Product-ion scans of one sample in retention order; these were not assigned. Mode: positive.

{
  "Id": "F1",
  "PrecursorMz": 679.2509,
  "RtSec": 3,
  "peaks": [[337.1016, 0.375], [338.1086, 0.079], [339.1064, 0.024], [365.1334, 1.000], [366.1380, 0.224]]
}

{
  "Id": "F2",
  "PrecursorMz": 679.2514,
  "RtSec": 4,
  "peaks": [[243.0944, 0.029], [337.1025, 0.408], [338.1031, 0.090], [365.1336, 1.000], [365.2690, 0.022], [366.1374, 0.188], [367.1417, 0.033]]
}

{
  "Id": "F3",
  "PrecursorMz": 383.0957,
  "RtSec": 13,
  "peaks": [[105.0295, 0.685], [106.0310, 0.053], [149.0563, 1.000], [181.0322, 0.091], [199.0415, 0.329], [200.0432, 0.099], [207.0499, 0.103], [225.0555, 0.072], [279.2169, 0.056], [333.2502, 0.076], [339.2195, 0.056], [355.1024, 0.081], [357.0972, 0.056]]
}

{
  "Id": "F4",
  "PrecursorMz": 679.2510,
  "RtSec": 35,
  "peaks": [[337.1028, 0.484], [338.1060, 0.086], [365.1338, 1.000], [366.1363, 0.230], [367.1372, 0.034]]
}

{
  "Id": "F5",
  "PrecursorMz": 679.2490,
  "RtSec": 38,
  "peaks": [[337.1018, 0.459], [338.1053, 0.111], [365.1331, 1.000], [366.1387, 0.216]]
}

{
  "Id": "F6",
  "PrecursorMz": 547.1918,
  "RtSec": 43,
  "peaks": [[233.0771, 0.122], [234.0795, 0.052], [337.1023, 1.000], [338.1050, 0.184]]
}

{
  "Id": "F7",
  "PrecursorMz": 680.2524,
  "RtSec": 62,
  "peaks": [[243.0978, 0.024], [337.1018, 0.511], [338.1038, 0.118], [365.1339, 1.000], [366.1369, 0.149], [367.1414, 0.045]]
}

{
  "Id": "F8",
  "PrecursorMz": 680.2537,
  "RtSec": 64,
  "peaks": [[337.1017, 0.483], [338.1041, 0.072], [365.1339, 1.000], [366.1360, 0.222], [367.1339, 0.027]]
}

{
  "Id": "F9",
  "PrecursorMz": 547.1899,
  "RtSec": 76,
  "peaks": [[163.0637, 0.059], [233.0735, 0.114], [306.2273, 0.026], [307.0618, 0.028], [327.1401, 0.031], [330.9160, 0.046], [337.1024, 1.000], [338.1071, 0.262], [340.1109, 0.031], [340.3614, 0.039], [354.9236, 0.034], [358.0506, 0.033], [365.1400, 0.028], [383.0978, 0.028], [418.1029, 0.028], [457.9582, 0.028], [487.3113, 0.038]]
}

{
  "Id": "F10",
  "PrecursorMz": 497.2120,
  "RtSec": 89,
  "peaks": [[105.0294, 0.109], [120.0151, 0.104], [167.0191, 0.064], [258.9637, 0.114], [262.8951, 0.066], [271.0283, 0.054], [329.0017, 0.068], [331.1417, 0.063], [337.1032, 1.000], [338.1005, 0.188], [347.1911, 0.092], [356.0199, 0.076], [356.9963, 0.084], [357.0293, 0.076], [365.1333, 0.057], [420.3080, 0.069], [433.9425, 0.068], [435.0630, 0.075]]
}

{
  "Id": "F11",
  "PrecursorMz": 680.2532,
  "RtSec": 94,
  "peaks": [[337.1018, 0.395], [338.1054, 0.150], [365.1335, 1.000], [366.1399, 0.197], [367.1405, 0.041]]
}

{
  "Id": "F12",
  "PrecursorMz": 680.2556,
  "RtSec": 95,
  "peaks": [[337.1020, 0.393], [338.1034, 0.125], [365.1345, 1.000], [366.1376, 0.233], [367.1394, 0.026]]
}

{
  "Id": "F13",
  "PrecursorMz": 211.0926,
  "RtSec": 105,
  "peaks": [[97.9858, 0.047], [105.0291, 1.000], [106.0348, 0.129], [131.9658, 0.043], [132.9007, 0.067], [149.0507, 0.097], [151.0351, 0.065], [151.1797, 0.043], [160.9881, 0.050], [173.0114, 0.041], [176.0419, 0.065], [199.0414, 0.243], [201.0396, 0.061]]
}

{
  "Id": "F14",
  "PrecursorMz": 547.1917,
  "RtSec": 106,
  "peaks": [[149.0598, 0.033], [215.0159, 0.028], [216.1237, 0.028], [233.0747, 0.044], [233.1127, 0.023], [269.0582, 0.032], [280.9380, 0.035], [312.0807, 0.023], [318.8379, 0.027], [337.1034, 1.000], [337.1675, 0.031], [338.1049, 0.145], [339.1052, 0.039], [385.1110, 0.029], [408.0610, 0.024], [440.9716, 0.024], [479.9733, 0.030], [493.1699, 0.024]]
}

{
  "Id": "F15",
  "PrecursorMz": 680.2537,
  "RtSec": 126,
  "peaks": [[337.1029, 0.475], [338.1084, 0.106], [339.1180, 0.022], [365.1338, 1.000], [365.1846, 0.031], [366.1354, 0.222], [367.1371, 0.022]]
}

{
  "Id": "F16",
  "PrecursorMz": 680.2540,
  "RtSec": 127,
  "peaks": [[337.1028, 0.314], [338.1046, 0.093], [365.1343, 1.000], [366.1374, 0.173], [367.1397, 0.033]]
}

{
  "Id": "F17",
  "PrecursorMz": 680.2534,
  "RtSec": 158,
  "peaks": [[337.1022, 0.533], [338.1070, 0.102], [365.1344, 1.000], [366.1373, 0.236], [367.1387, 0.042]]
}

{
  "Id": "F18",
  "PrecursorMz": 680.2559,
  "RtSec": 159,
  "peaks": [[337.1024, 0.442], [338.1036, 0.094], [365.1338, 1.000], [366.1365, 0.297], [367.1371, 0.024]]
}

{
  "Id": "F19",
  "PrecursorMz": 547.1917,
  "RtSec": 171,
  "peaks": [[111.0757, 0.022], [133.0810, 0.034], [135.0788, 0.021], [216.0607, 0.032], [231.1242, 0.021], [233.0749, 0.191], [234.0776, 0.020], [236.0138, 0.027], [278.8510, 0.022], [304.0177, 0.029], [337.1029, 1.000], [338.1098, 0.159], [339.1008, 0.028], [427.9719, 0.022], [454.3591, 0.021]]
}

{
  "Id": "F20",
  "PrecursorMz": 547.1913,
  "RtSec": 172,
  "peaks": [[139.0336, 0.028], [149.0594, 0.027], [216.8989, 0.030], [233.0320, 0.044], [233.0734, 0.174], [257.0565, 0.032], [269.0337, 0.032], [269.9532, 0.024], [291.0637, 0.028], [311.0630, 0.029], [315.0512, 0.039], [319.0750, 0.029], [328.7887, 0.028], [337.1034, 1.000], [338.1093, 0.182], [365.1295, 0.057], [373.0727, 0.024], [465.0765, 0.025]]
}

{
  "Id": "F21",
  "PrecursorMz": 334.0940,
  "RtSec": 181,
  "peaks": [[105.0291, 0.232], [149.0561, 1.000], [150.0595, 0.131]]
}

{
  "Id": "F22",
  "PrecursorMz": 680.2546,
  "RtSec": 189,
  "peaks": [[337.1025, 0.537], [338.1064, 0.135], [339.1053, 0.021], [365.1332, 1.000], [366.1359, 0.246], [367.1434, 0.031]]
}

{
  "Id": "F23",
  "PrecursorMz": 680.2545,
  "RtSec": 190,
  "peaks": [[337.1029, 0.448], [338.1055, 0.116], [365.1342, 1.000], [366.1393, 0.231], [367.1414, 0.042]]
}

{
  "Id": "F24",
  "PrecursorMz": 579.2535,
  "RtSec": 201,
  "peaks": [[149.0553, 0.050], [207.0950, 0.386], [212.9320, 0.036], [263.0876, 0.041], [265.1043, 0.057], [265.1373, 0.556], [266.1432, 0.095], [267.0865, 0.040], [267.1554, 0.177], [268.1533, 0.046], [319.0810, 0.041], [337.1032, 1.000], [337.1911, 0.056], [338.1053, 0.235], [365.1355, 0.079], [366.1396, 0.168], [389.0895, 0.038], [507.0530, 0.038]]
}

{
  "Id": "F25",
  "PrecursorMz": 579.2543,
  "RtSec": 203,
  "peaks": [[133.0793, 0.053], [149.0560, 0.091], [177.1077, 0.049], [207.0939, 0.095], [208.0999, 0.070], [247.0571, 0.054], [265.1023, 0.139], [265.1366, 0.410], [266.1414, 0.051], [267.1264, 0.055], [267.1535, 0.352], [268.1577, 0.052], [293.1117, 0.060], [337.1018, 1.000], [338.1057, 0.178], [339.1078, 0.051], [365.1306, 0.133], [366.1424, 0.120]]
}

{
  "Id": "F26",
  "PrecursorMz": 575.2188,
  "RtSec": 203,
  "peaks": [[142.9431, 0.073], [207.0997, 0.067], [233.0243, 0.072], [233.0729, 0.093], [261.1067, 0.380], [262.1082, 0.194], [265.1537, 0.099], [318.0505, 0.068], [331.0408, 0.070], [337.1036, 0.895], [365.1320, 1.000], [366.1378, 0.318], [391.1284, 0.068], [395.0781, 0.151], [416.7956, 0.073], [423.0657, 0.073], [483.0267, 0.079], [575.2195, 0.158]]
}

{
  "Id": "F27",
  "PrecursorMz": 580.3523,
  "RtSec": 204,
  "peaks": [[133.0832, 0.054], [157.0351, 0.038], [181.0498, 0.041], [207.0894, 0.069], [209.1134, 0.057], [211.0926, 0.038], [263.1200, 0.043], [265.1394, 0.070], [267.1126, 0.044], [267.1543, 0.419], [325.2046, 0.038], [337.1011, 1.000], [338.1084, 0.283], [339.1127, 0.066], [365.1305, 0.065], [366.1299, 0.042], [380.0179, 0.039], [387.1350, 0.051]]
}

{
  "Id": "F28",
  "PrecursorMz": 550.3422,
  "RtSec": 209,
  "peaks": [[101.0601, 0.095], [109.0604, 0.080], [133.0788, 0.113], [157.0803, 0.151], [204.0849, 0.165], [233.0743, 0.219], [234.0788, 0.125], [318.1645, 0.087], [337.1039, 1.000], [337.9771, 0.089], [338.1055, 0.385], [348.9292, 0.115], [352.1248, 0.085], [360.0955, 0.089], [365.1362, 0.236], [373.1405, 0.079], [408.1511, 0.083], [513.1582, 0.083]]
}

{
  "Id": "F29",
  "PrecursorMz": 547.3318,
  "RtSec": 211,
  "peaks": [[133.0845, 0.027], [195.1314, 0.028], [215.0251, 0.026], [233.0747, 0.131], [235.1243, 0.026], [245.1107, 0.032], [256.0890, 0.028], [277.9819, 0.028], [305.1151, 0.027], [310.1534, 0.030], [321.1044, 0.028], [337.1028, 1.000], [338.1064, 0.263], [401.1577, 0.039], [412.0505, 0.037], [429.1078, 0.028], [495.2339, 0.026], [545.2020, 0.050]]
}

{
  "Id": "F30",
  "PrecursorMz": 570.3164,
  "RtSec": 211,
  "peaks": [[164.9163, 0.067], [171.0446, 0.047], [201.0872, 0.060], [217.0884, 0.066], [249.1091, 1.000], [250.1109, 0.071], [251.0295, 0.054], [251.1143, 0.088], [255.1218, 0.047], [285.0616, 0.047], [297.1326, 0.050], [337.1006, 0.141], [337.6781, 0.045], [374.0591, 0.056], [381.1508, 0.051], [389.1742, 0.068], [537.2654, 0.046], [570.3170, 0.492]]
}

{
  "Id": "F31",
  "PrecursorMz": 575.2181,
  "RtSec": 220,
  "peaks": [[133.0896, 0.059], [163.0694, 0.078], [167.0649, 0.145], [181.0459, 0.089], [181.0755, 0.058], [233.0808, 0.087], [261.1053, 0.402], [262.1053, 0.068], [263.1234, 0.058], [265.1350, 0.100], [287.0503, 0.218], [337.1025, 1.000], [338.1045, 0.063], [365.0956, 0.069], [365.1354, 0.723], [366.1345, 0.209], [443.1689, 0.059], [445.1747, 0.085]]
}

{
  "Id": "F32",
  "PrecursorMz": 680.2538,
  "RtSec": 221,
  "peaks": [[337.1023, 0.483], [338.1056, 0.096], [365.1332, 1.000], [366.1366, 0.240], [367.1413, 0.028]]
}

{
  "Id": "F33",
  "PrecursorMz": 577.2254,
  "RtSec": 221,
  "peaks": [[103.0727, 0.070], [234.0826, 0.071], [261.1070, 0.249], [262.1094, 0.098], [263.1250, 0.153], [265.1033, 0.074], [265.1372, 0.375], [267.1565, 0.295], [268.0658, 0.060], [287.0491, 0.151], [307.2089, 0.058], [337.1036, 0.794], [338.1051, 0.146], [339.1082, 0.062], [365.1346, 1.000], [366.1373, 0.286], [431.1653, 0.167], [577.2230, 0.355]]
}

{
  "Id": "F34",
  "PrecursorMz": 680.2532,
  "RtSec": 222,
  "peaks": [[337.1025, 0.465], [338.1058, 0.096], [365.1331, 1.000], [366.1362, 0.221], [367.1384, 0.046]]
}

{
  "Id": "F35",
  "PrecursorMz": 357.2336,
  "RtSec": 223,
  "peaks": [[105.0293, 0.689], [123.0422, 0.077], [133.0815, 0.128], [133.1053, 0.088], [149.0894, 0.081], [163.0726, 1.000], [163.1288, 0.088], [177.1089, 0.138], [197.0004, 0.084], [203.0120, 0.083], [206.1077, 0.077], [207.0438, 0.087], [215.0194, 0.125], [251.0519, 0.082], [271.1093, 0.096], [288.0653, 0.100], [355.1882, 0.093], [355.2812, 0.347]]
}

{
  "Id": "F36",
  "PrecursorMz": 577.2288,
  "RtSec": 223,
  "peaks": [[161.1156, 0.053], [233.0775, 0.143], [234.0638, 0.056], [243.0952, 0.056], [265.1367, 0.471], [266.1388, 0.059], [267.1517, 0.088], [287.0477, 0.122], [337.1002, 1.000], [338.1051, 0.235], [361.1331, 0.061], [365.1328, 0.798], [366.1411, 0.143], [367.1386, 0.078], [379.1026, 0.065], [390.0976, 0.050], [575.2020, 0.051], [577.2316, 0.268]]
}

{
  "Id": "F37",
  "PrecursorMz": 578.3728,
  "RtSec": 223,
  "peaks": [[103.0711, 0.082], [133.0821, 0.048], [147.0967, 0.114], [181.0408, 0.045], [207.1037, 0.046], [261.1102, 0.057], [263.1251, 0.144], [265.1381, 0.993], [266.1426, 0.045], [267.1256, 0.086], [267.1544, 0.264], [287.0453, 0.097], [299.0547, 0.041], [337.1019, 1.000], [338.1009, 0.196], [365.1320, 0.424], [366.1290, 0.123], [561.3361, 0.041]]
}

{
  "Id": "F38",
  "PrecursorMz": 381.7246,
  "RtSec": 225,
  "peaks": [[89.0551, 0.354], [133.0839, 1.000], [144.0752, 0.228], [149.0549, 0.735], [169.0276, 0.235], [177.0039, 0.291], [183.0782, 0.245], [196.0838, 0.277], [222.0674, 0.303], [240.0805, 0.570], [249.0847, 0.199], [253.0525, 0.365], [259.1168, 0.187], [265.0928, 0.183], [281.1046, 0.183], [281.1735, 0.187], [347.1608, 0.205], [357.2249, 0.249]]
}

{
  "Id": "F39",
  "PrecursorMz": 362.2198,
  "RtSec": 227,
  "peaks": [[98.9759, 0.035], [105.0288, 0.730], [116.0185, 0.029], [130.1518, 0.030], [133.0824, 0.037], [137.0578, 0.082], [153.0479, 0.036], [163.0717, 1.000], [164.0759, 0.256], [165.0759, 0.073], [174.0610, 0.044], [197.0088, 0.037], [223.0678, 0.040], [251.1797, 0.032], [269.0925, 0.033], [327.0819, 0.032], [342.2498, 0.032], [360.2111, 0.029]]
}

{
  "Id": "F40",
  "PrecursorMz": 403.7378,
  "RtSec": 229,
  "peaks": [[89.0554, 0.545], [133.0810, 0.622], [149.0542, 0.255], [176.9981, 0.268], [177.1072, 1.000], [213.0573, 0.264], [217.0757, 0.274], [221.0299, 0.304], [229.0820, 0.306], [247.0788, 0.282], [277.0989, 0.304], [283.1728, 0.249], [351.1116, 0.471], [357.1897, 0.276], [368.1296, 0.316], [369.1323, 0.264], [383.1413, 0.332], [384.1476, 0.262]]
}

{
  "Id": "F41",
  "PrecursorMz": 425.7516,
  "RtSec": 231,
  "peaks": [[87.0365, 0.153], [89.0547, 0.510], [133.0822, 1.000], [149.0577, 0.208], [163.0156, 0.148], [177.1099, 0.621], [180.9848, 0.436], [181.0143, 0.137], [182.0340, 0.165], [198.1842, 0.208], [221.1427, 0.203], [222.1378, 0.225], [228.0661, 0.194], [229.1375, 0.259], [239.1479, 0.259], [323.1714, 0.156], [368.9487, 0.144], [391.1876, 0.142]]
}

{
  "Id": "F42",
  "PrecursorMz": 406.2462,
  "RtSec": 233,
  "peaks": [[133.0803, 0.110], [136.0769, 0.096], [151.0610, 0.099], [169.0442, 0.179], [177.1129, 0.085], [185.0855, 0.088], [205.1261, 0.209], [207.0953, 0.096], [218.0710, 0.088], [225.1446, 0.596], [233.2286, 0.086], [241.0830, 0.088], [272.1504, 1.000], [273.0447, 0.088], [273.1490, 0.171], [297.0604, 0.116], [303.0355, 0.098], [404.1909, 0.113]]
}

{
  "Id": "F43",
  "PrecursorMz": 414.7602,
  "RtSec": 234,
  "peaks": [[105.0286, 0.111], [111.0380, 0.081], [133.0802, 0.066], [149.0553, 0.087], [189.0413, 0.120], [220.0288, 0.076], [227.0555, 0.210], [227.1605, 0.064], [233.0714, 0.534], [233.1125, 0.156], [234.0765, 0.148], [245.0663, 0.362], [259.0493, 0.067], [263.0757, 1.000], [264.0854, 0.143], [281.0883, 0.226], [300.1167, 0.088], [303.1419, 0.067]]
}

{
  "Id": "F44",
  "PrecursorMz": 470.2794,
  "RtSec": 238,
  "peaks": [[89.0521, 0.433], [115.0717, 0.235], [131.0662, 0.481], [133.0830, 1.000], [134.0923, 0.255], [144.0722, 0.409], [177.1093, 0.830], [178.1152, 0.273], [181.0407, 0.248], [186.1123, 0.246], [221.1370, 0.266], [263.1263, 0.273], [265.1717, 0.296], [283.1703, 0.659], [284.1735, 0.323], [371.2161, 0.235], [395.8849, 0.336], [468.2384, 0.422]]
}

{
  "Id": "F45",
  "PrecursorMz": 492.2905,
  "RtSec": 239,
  "peaks": [[89.0548, 0.193], [107.0451, 0.165], [133.0826, 1.000], [144.0736, 0.159], [177.1083, 0.597], [181.0470, 0.149], [188.1000, 0.253], [221.1352, 0.522], [233.0754, 0.267], [243.1384, 0.140], [265.1626, 0.188], [281.1392, 0.231], [281.1652, 0.171], [283.0798, 0.209], [301.0928, 0.156], [303.0289, 0.142], [319.1051, 0.278], [337.0988, 0.155]]
}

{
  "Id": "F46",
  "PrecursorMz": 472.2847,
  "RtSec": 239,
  "peaks": [[80.0525, 0.097], [89.0548, 0.122], [107.0718, 0.092], [133.0815, 0.280], [177.1100, 0.217], [219.1594, 0.088], [233.0734, 0.809], [234.0860, 0.090], [253.0711, 0.104], [261.1080, 1.000], [263.1226, 0.630], [265.1331, 0.153], [267.0518, 0.205], [268.0915, 0.158], [285.0619, 0.123], [287.0583, 0.109], [377.9803, 0.099], [464.1676, 0.093]]
}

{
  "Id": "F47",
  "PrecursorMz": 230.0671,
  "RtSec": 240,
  "peaks": [[105.0290, 1.000], [106.0333, 0.136], [149.0556, 0.677], [150.0594, 0.155], [160.9874, 0.104], [178.9983, 0.135], [181.0358, 0.021], [184.0016, 0.024], [197.0093, 0.121], [215.0188, 0.408], [216.0208, 0.037]]
}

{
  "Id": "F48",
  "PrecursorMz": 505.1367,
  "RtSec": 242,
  "peaks": [[160.9870, 0.089], [178.9971, 0.217], [181.0413, 0.039], [197.0084, 0.204], [215.0194, 0.924], [216.0238, 0.057], [233.0354, 0.072], [233.0712, 0.070], [249.0394, 0.158], [267.0511, 0.635], [268.0577, 0.062], [285.0615, 1.000], [286.0673, 0.103], [295.0464, 0.618], [295.1493, 0.153], [296.0506, 0.041], [313.0568, 0.452], [314.0642, 0.108]]
}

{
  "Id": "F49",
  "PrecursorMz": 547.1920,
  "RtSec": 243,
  "peaks": [[181.0470, 0.026], [233.0754, 0.120], [337.1022, 1.000], [338.1065, 0.171]]
}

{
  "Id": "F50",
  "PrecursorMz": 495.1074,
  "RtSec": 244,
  "peaks": [[107.0455, 0.222], [149.0597, 0.096], [151.0346, 0.164], [160.9875, 0.249], [178.9953, 0.172], [181.0461, 0.449], [197.0098, 0.400], [215.0203, 0.936], [216.0290, 0.113], [227.0383, 0.088], [249.0387, 0.325], [251.1591, 0.086], [267.0520, 0.688], [285.0179, 0.174], [285.0612, 1.000], [303.0269, 0.438], [305.0244, 0.218], [311.0735, 0.086]]
}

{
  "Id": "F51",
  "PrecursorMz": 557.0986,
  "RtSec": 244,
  "peaks": [[133.0834, 0.208], [230.0471, 0.099], [249.0433, 0.081], [250.0407, 0.089], [267.0559, 0.258], [283.1059, 0.080], [285.0646, 0.463], [292.0525, 0.091], [337.0980, 0.121], [345.1223, 0.118], [347.0078, 1.000], [348.0072, 0.109], [349.1573, 0.144], [365.0186, 0.918], [365.1622, 0.086], [366.0219, 0.228], [414.0510, 0.077], [521.3369, 0.079]]
}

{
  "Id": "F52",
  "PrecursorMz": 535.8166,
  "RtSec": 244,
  "peaks": [[133.0822, 1.000], [166.0839, 0.306], [177.1079, 0.959], [188.1002, 0.382], [210.1100, 0.211], [221.1328, 0.610], [233.0741, 0.301], [239.1499, 0.200], [283.1720, 0.362], [291.0199, 0.177], [323.1422, 0.409], [323.1739, 0.250], [324.1396, 0.261], [324.1931, 0.193], [325.1230, 0.296], [325.1955, 0.371], [337.1015, 0.257], [338.0980, 0.197]]
}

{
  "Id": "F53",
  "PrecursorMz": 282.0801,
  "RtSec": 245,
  "peaks": [[105.0272, 0.167], [135.1154, 0.220], [146.9593, 0.127], [149.0565, 0.320], [150.0593, 0.189], [160.9863, 0.325], [192.8816, 0.137], [197.0087, 0.341], [199.0501, 0.113], [200.0496, 0.236], [201.0364, 0.245], [215.0181, 1.000], [217.0462, 0.130], [221.1119, 0.137], [227.0528, 0.198], [233.0377, 0.199], [247.0670, 0.116], [267.0539, 0.133]]
}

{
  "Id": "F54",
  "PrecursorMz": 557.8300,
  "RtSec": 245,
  "peaks": [[89.0575, 0.152], [131.0631, 0.112], [133.0828, 1.000], [146.0884, 0.103], [155.0949, 0.107], [175.0967, 0.108], [177.1073, 0.567], [188.0969, 0.179], [189.1035, 0.101], [210.1124, 0.090], [221.1362, 0.135], [233.0738, 0.157], [265.1592, 0.083], [283.1713, 0.218], [309.1871, 0.140], [337.1049, 0.151], [365.0223, 0.448], [547.8358, 0.084]]
}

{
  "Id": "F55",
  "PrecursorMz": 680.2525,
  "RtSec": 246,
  "peaks": [[337.1035, 0.394], [338.1035, 0.091], [365.1338, 1.000], [366.1380, 0.195], [367.1395, 0.025]]
}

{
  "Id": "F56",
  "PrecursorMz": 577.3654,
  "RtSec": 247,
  "peaks": [[89.0557, 0.066], [133.0809, 0.223], [177.1085, 0.116], [178.1151, 0.034], [188.0954, 0.021], [221.1349, 0.026], [233.0767, 0.072], [261.1099, 0.021], [263.0873, 0.021], [265.1406, 0.049], [267.1544, 0.022], [283.1724, 0.045], [337.1030, 0.161], [338.1122, 0.027], [365.1343, 1.000], [366.1365, 0.299], [367.1378, 0.048]]
}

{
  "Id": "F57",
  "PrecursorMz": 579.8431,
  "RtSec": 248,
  "peaks": [[87.0394, 0.068], [89.0560, 0.091], [117.0861, 0.066], [133.0839, 0.303], [166.0865, 0.061], [177.1104, 0.222], [231.0574, 0.100], [263.0862, 0.300], [265.1535, 0.070], [266.1339, 0.062], [267.1563, 0.259], [337.1019, 1.000], [338.1041, 0.456], [365.1341, 0.175], [366.1392, 0.185], [367.1390, 0.185], [556.5562, 0.058], [571.3327, 0.116]]
}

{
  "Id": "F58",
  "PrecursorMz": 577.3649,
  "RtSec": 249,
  "peaks": [[133.0811, 0.064], [177.1087, 0.133], [188.1009, 0.031], [231.0599, 0.029], [233.0748, 0.088], [261.1046, 0.035], [263.0841, 0.133], [265.1385, 0.025], [267.1507, 0.028], [327.1939, 0.034], [337.1036, 0.506], [338.1067, 0.096], [353.0775, 0.026], [365.0898, 0.030], [365.1337, 1.000], [366.1384, 0.234], [367.1396, 0.053], [481.2534, 0.027]]
}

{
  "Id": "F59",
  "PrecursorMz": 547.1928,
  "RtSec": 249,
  "peaks": [[233.0754, 0.160], [234.0764, 0.022], [337.1023, 1.000], [338.1049, 0.176], [339.1177, 0.023]]
}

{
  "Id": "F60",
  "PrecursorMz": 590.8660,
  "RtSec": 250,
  "peaks": [[121.0625, 0.028], [133.0813, 0.042], [177.1069, 0.071], [249.1478, 0.079], [267.1907, 0.032], [277.1024, 1.000], [277.1359, 0.122], [278.1018, 0.055], [279.1543, 0.145], [337.1042, 0.262], [337.2124, 0.045], [338.1066, 0.045], [365.1371, 0.206], [366.1374, 0.059], [381.1945, 0.030], [437.2307, 0.035], [487.1859, 0.031], [565.0856, 0.032]]
}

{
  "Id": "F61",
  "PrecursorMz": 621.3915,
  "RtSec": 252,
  "peaks": [[133.0794, 0.528], [177.1100, 0.299], [178.1106, 0.117], [179.1174, 0.087], [183.0587, 0.127], [199.1134, 0.134], [229.0707, 0.088], [233.1110, 0.092], [277.1028, 1.000], [278.1082, 0.271], [283.1691, 0.165], [305.1320, 0.199], [307.1474, 0.094], [337.1078, 0.260], [338.1084, 0.130], [365.1327, 0.250], [366.1393, 0.147], [615.8622, 0.090]]
}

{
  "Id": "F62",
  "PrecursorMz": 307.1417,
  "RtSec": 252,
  "peaks": [[82.9764, 0.028], [98.9693, 0.045], [131.0424, 0.028], [135.0808, 0.029], [155.0358, 0.078], [171.0642, 0.032], [172.9505, 0.028], [173.0449, 0.210], [181.1028, 0.035], [191.0569, 0.219], [193.0338, 0.030], [209.0337, 0.033], [209.0675, 1.000], [210.0686, 0.032], [211.1305, 0.032], [218.9839, 0.031], [227.0788, 0.085], [245.0521, 0.028]]
}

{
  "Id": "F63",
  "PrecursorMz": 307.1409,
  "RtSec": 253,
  "peaks": [[118.0649, 0.037], [122.9443, 0.026], [155.0338, 0.126], [156.0387, 0.027], [159.0638, 0.028], [165.9929, 0.027], [173.0438, 0.217], [181.0777, 0.032], [191.0567, 0.393], [209.0664, 1.000], [209.1256, 0.029], [210.0745, 0.028], [217.1196, 0.026], [227.0773, 0.154], [251.0987, 0.052], [259.1378, 0.026], [299.1475, 0.027], [305.2152, 0.051]]
}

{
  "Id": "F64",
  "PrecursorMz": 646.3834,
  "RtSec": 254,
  "peaks": [[89.0570, 0.131], [133.0821, 0.349], [149.0565, 0.651], [176.1046, 0.059], [177.1079, 0.151], [178.1250, 0.060], [221.1304, 0.108], [252.1704, 0.068], [283.1733, 0.116], [305.1358, 0.060], [309.1817, 0.059], [315.1218, 0.248], [332.1494, 0.133], [337.1022, 1.000], [338.1047, 0.062], [365.1363, 0.094], [643.9036, 0.061], [644.2548, 0.074]]
}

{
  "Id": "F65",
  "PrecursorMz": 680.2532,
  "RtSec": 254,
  "peaks": [[337.1026, 0.507], [338.1056, 0.099], [365.1345, 1.000], [366.1371, 0.248], [367.1359, 0.040]]
}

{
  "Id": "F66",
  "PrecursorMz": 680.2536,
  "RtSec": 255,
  "peaks": [[243.0983, 0.032], [337.1019, 0.486], [338.1077, 0.098], [339.1054, 0.027], [365.1334, 1.000], [366.1366, 0.229], [367.1407, 0.039]]
}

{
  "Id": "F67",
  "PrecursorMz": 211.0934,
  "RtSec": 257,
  "peaks": [[77.0308, 0.237], [83.0388, 0.056], [89.0203, 0.052], [91.0502, 0.040], [95.0551, 0.067], [97.9852, 0.052], [105.0291, 1.000], [105.0647, 0.051], [106.0315, 0.285], [107.0496, 0.045], [119.0765, 0.056], [122.0327, 0.040], [147.0925, 0.079], [149.0529, 0.062], [152.0192, 0.066], [163.0226, 0.052], [173.0419, 0.041], [186.9867, 0.045]]
}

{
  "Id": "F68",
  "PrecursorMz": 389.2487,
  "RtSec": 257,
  "peaks": [[108.0379, 0.073], [109.0643, 0.064], [123.0743, 0.067], [149.0534, 0.056], [161.0584, 0.096], [164.9046, 0.055], [173.0572, 0.065], [174.0605, 0.070], [175.0300, 0.053], [206.0666, 0.072], [223.1110, 0.073], [225.9929, 0.067], [234.0740, 0.062], [241.0932, 0.052], [269.1469, 0.054], [313.0774, 0.055], [387.2359, 0.106], [389.2501, 1.000]]
}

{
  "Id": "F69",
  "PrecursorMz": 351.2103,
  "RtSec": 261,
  "peaks": [[91.0512, 0.080], [109.0945, 0.081], [136.0711, 0.094], [149.9554, 0.121], [177.0851, 0.085], [178.0920, 0.108], [181.0407, 0.091], [191.1115, 0.112], [193.0937, 0.132], [197.0132, 0.079], [201.9975, 0.085], [217.0893, 0.088], [249.1069, 0.096], [257.1247, 0.124], [259.0761, 0.094], [281.1200, 0.120], [307.1834, 0.079], [351.2127, 1.000]]
}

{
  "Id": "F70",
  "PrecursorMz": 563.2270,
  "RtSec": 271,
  "peaks": [[133.0595, 0.058], [164.0417, 0.048], [172.0060, 0.060], [215.0204, 0.047], [233.1182, 0.054], [247.0933, 0.074], [251.1192, 0.081], [251.1539, 0.046], [277.0327, 0.055], [325.2690, 0.045], [330.0584, 0.049], [337.0681, 0.081], [337.1022, 1.000], [338.1026, 0.198], [349.1954, 0.050], [351.1779, 0.071], [365.1215, 0.082], [434.0289, 0.047]]
}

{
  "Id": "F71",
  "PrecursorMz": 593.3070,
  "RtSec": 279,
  "peaks": [[124.0742, 0.028], [163.0746, 0.027], [201.1249, 0.023], [243.0978, 0.061], [250.1576, 0.032], [251.1604, 0.025], [277.1750, 0.145], [337.1022, 0.180], [338.1043, 0.050], [344.1738, 0.037], [365.1323, 1.000], [365.1913, 0.030], [366.1367, 0.211], [367.1372, 0.079], [383.0939, 0.036], [424.9033, 0.026], [461.1531, 0.033], [591.3129, 0.032]]
}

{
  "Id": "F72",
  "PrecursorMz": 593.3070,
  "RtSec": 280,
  "peaks": [[186.1260, 0.036], [251.1623, 0.054], [261.1141, 0.040], [267.1588, 0.036], [269.1164, 0.028], [277.1062, 0.031], [277.1747, 0.110], [305.1909, 0.027], [337.1045, 0.057], [338.1096, 0.028], [351.1478, 0.048], [365.1344, 1.000], [366.1440, 0.162], [367.1330, 0.045], [383.1004, 0.050], [394.2430, 0.033], [464.0113, 0.031], [470.1669, 0.032]]
}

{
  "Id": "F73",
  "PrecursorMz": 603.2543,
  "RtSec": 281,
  "peaks": [[243.0955, 0.026], [261.1074, 0.156], [313.0975, 0.023], [365.1332, 1.000], [366.1362, 0.204], [367.1357, 0.043]]
}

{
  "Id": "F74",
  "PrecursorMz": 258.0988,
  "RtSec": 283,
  "peaks": [[95.0815, 0.025], [105.0289, 1.000], [106.0322, 0.103], [111.0725, 0.026], [119.0450, 0.038], [135.0735, 0.035], [163.0219, 0.026], [163.0734, 0.450], [164.0722, 0.041], [178.9982, 0.068], [179.1028, 0.031], [197.0008, 0.036], [201.0091, 0.027], [209.0658, 0.031], [215.0193, 0.121], [221.0610, 0.026], [245.0685, 0.032], [256.2601, 0.026]]
}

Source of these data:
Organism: Homo sapiens
MS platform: maXis
Study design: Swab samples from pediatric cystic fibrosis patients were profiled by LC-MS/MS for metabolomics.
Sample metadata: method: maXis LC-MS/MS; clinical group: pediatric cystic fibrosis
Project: Pediatric CF samples
Keywords: Cystic fibrosis, pediatric
